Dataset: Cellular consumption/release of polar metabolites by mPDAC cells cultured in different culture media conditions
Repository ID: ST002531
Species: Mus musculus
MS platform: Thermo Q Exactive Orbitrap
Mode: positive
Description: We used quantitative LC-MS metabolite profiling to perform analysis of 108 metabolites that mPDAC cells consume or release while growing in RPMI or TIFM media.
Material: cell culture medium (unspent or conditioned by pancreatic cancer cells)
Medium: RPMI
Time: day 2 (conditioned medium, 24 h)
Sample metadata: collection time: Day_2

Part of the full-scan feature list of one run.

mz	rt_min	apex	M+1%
166.087	10.86	5.9e4	-
113.155	10.86	4.9e4	-
97.992	10.86	4.7e4	-
104.111	10.88	3.7e5	-
128.954	10.88	3.3e5	-
113.168	10.88	3.0e5	-
113.167	10.88	2.4e5	-
104.118	10.88	1.5e5	-
372.191	10.88	1.4e5	-
113.175	10.88	1.1e5	-
157.074	10.88	1.1e5	-
305.146	10.88	7.9e4	-
234.186	10.88	6.1e4	-
669.111	10.88	5.5e4	-
104.122	10.88	5.2e4	-
586.854	10.88	5.1e4	-
286.153	10.90	3.9e5	-
113.160	10.90	2.8e5	-
104.112	10.90	1.9e5	-
104.097	10.90	9.7e4	-
79.990	10.90	6.7e4	-
101.116	10.90	6.5e4	-
294.207	10.90	5.6e4	-
186.107	10.90	5.1e4	-
159.077	10.90	4.3e4	-
263.136	10.92	3.0e5	-
365.106	10.92	1.8e5	-
175.119	10.92	1.7e5	-
275.174	10.92	1.0e5	-
424.076	10.92	8.4e4	-
212.084	10.92	7.7e4	-
322.911	10.92	7.4e4	-
193.095	10.92	7.3e4	-
160.181	10.92	7.2e4	-
145.052	10.92	5.7e4	-
136.062	10.92	5.2e4	-
204.124	10.92	5.2e4	-
111.056	10.92	5.1e4	-
212.113	10.92	5.0e4	-
152.034	10.92	4.9e4	-
261.122	10.94	4.3e5	14
400.888	10.94	1.1e5	-
405.200	10.94	6.5e4	-
416.215	10.94	4.9e4	-
113.161	10.96	1.6e5	-
189.135	10.96	1.2e5	-
360.151	10.96	9.1e4	-
213.124	10.96	7.2e4	-
92.071	10.96	6.7e4	-
438.380	10.96	5.8e4	-
344.244	10.96	5.5e4	-
282.170	10.96	5.4e4	-
358.224	10.96	5.3e4	-
662.514	10.96	5.0e4	-
250.179	10.96	4.7e4	-
122.071	10.98	6.4e5	-
310.152	10.98	4.1e5	-
377.146	10.98	2.5e5	-
104.111	10.98	2.4e5	-
316.189	10.98	6.9e4	-
299.116	10.98	6.8e4	-
307.162	10.98	5.8e4	-
351.152	10.98	5.6e4	-
341.987	10.98	5.6e4	-
138.055	10.98	4.7e4	-
332.134	11.00	1.1e5	-
235.081	11.00	6.3e4	-
286.992	11.00	6.3e4	-
157.171	11.00	6.1e4	-
180.075	11.00	5.9e4	-
145.986	11.00	5.2e4	-
309.149	11.00	4.4e4	-
306.978	11.02	2.4e5	-
278.988	11.02	2.1e5	-
318.199	11.02	1.9e5	-
324.219	11.02	1.4e5	-
140.082	11.02	9.6e4	-
283.123	11.02	8.6e4	-
168.066	11.02	4.9e4	-
217.119	11.02	4.4e4	-
525.021	11.04	9.9e4	-
241.022	11.04	8.4e4	-
481.056	11.04	7.7e4	-
286.209	11.04	6.2e4	-
553.944	11.04	6.1e4	-
131.082	11.04	5.6e4	-
208.128	11.04	5.0e4	-
141.103	11.04	4.5e4	-
284.996	11.06	5.7e5	7
271.028	11.06	4.2e5	-
240.128	11.06	2.7e5	-
271.182	11.06	1.9e5	-
303.178	11.06	1.4e5	-
300.108	11.06	1.2e5	-
266.110	11.06	1.1e5	-
248.043	11.06	7.2e4	-
304.028	11.06	6.0e4	-
151.984	11.06	5.9e4	-
181.140	11.06	5.3e4	-
319.009	11.06	4.5e4	-
288.177	11.08	5.5e5	-
240.168	11.08	4.4e5	-
232.141	11.08	3.3e5	-
314.215	11.08	2.0e5	-
271.190	11.08	1.3e5	-
299.196	11.08	1.3e5	-
306.188	11.08	9.9e4	-
163.098	11.08	9.7e4	-
212.161	11.08	7.6e4	-
195.155	11.08	7.3e4	-
100.076	11.08	6.4e4	-
375.123	11.08	5.9e4	-
120.012	11.08	5.9e4	-
231.098	11.08	5.7e4	-
440.386	11.08	5.3e4	-
647.459	11.08	4.5e4	-
349.213	11.10	7.7e4	-
318.080	11.10	6.2e4	-
287.174	11.10	4.8e4	-
256.176	11.10	4.5e4	-
271.134	11.12	1.8e5	-
212.106	11.12	1.2e5	-
164.930	11.12	1.1e5	-
122.027	11.12	1.1e5	-
302.148	11.12	9.8e4	-
287.193	11.12	6.8e4	-
238.060	11.12	5.9e4	-
277.151	11.12	5.6e4	-
173.129	11.12	4.6e4	-
243.120	11.14	3.3e5	-
136.043	11.14	2.1e5	-
235.093	11.14	1.7e5	-
403.085	11.14	7.2e4	-
295.114	11.14	6.1e4	-
250.093	11.14	5.9e4	-
288.121	11.14	4.3e4	-
306.132	11.17	1.8e5	-
262.908	11.17	1.1e5	-
260.077	11.17	9.0e4	-
318.125	11.17	6.2e4	-
262.104	11.17	5.8e4	-
94.053	11.17	4.8e4	-
478.836	11.21	1.2e5	-
634.797	11.25	5.0e4	-
573.821	11.25	4.9e4	-
433.888	11.27	2.2e5	-
460.825	11.27	7.8e4	-
400.901	11.27	5.1e4	-
256.929	11.27	4.6e4	-
416.861	11.29	3.0e5	-
438.843	11.29	3.0e5	-
353.921	11.29	1.9e5	-
531.866	11.29	1.3e5	-
536.821	11.29	6.4e4	-
671.798	11.29	5.9e4	-
557.861	11.29	5.9e4	-
460.868	11.29	4.5e4	-
336.895	11.31	2.7e5	-
629.841	11.31	1.1e5	-
414.897	11.31	6.1e4	-
414.885	11.33	6.2e4	-
676.752	11.35	6.1e4	-
534.857	11.35	4.9e4	-
232.095	11.35	4.4e4	-
578.777	11.35	4.4e4	-
358.877	11.37	2.0e5	-
252.081	11.37	1.4e5	-
237.088	11.37	5.7e4	-
278.911	11.37	5.2e4	-
218.125	11.39	3.8e5	9
436.880	11.39	8.6e4	-
338.902	11.41	1.1e5	-
229.095	11.41	4.3e4	-
240.926	11.49	1.5e5	-
471.220	11.51	1.7e5	-
198.098	11.51	1.3e5	-
380.859	11.51	1.2e5	-
212.085	11.51	8.1e4	-
247.141	11.53	5.1e5	9
295.151	11.53	5.8e4	-
458.862	11.53	5.2e4	-
213.088	11.53	4.9e4	-
203.053	11.55	3.0e5	-
208.134	11.55	5.1e4	-
283.166	11.55	4.6e4	-
272.126	11.57	3.0e5	-
244.080	11.57	2.8e5	9
293.146	11.57	1.7e5	-
212.087	11.59	7.2e4	-
238.092	11.59	4.4e4	-
140.156	11.61	2.5e5	-
260.114	11.61	1.1e5	-
199.170	11.61	4.7e4	-
141.079	11.63	7.1e4	-
337.145	11.65	3.0e5	-
134.118	11.65	2.7e5	-
300.892	11.65	8.5e4	-
198.113	11.65	7.4e4	-
337.098	11.65	7.1e4	-
255.131	11.65	7.1e4	-
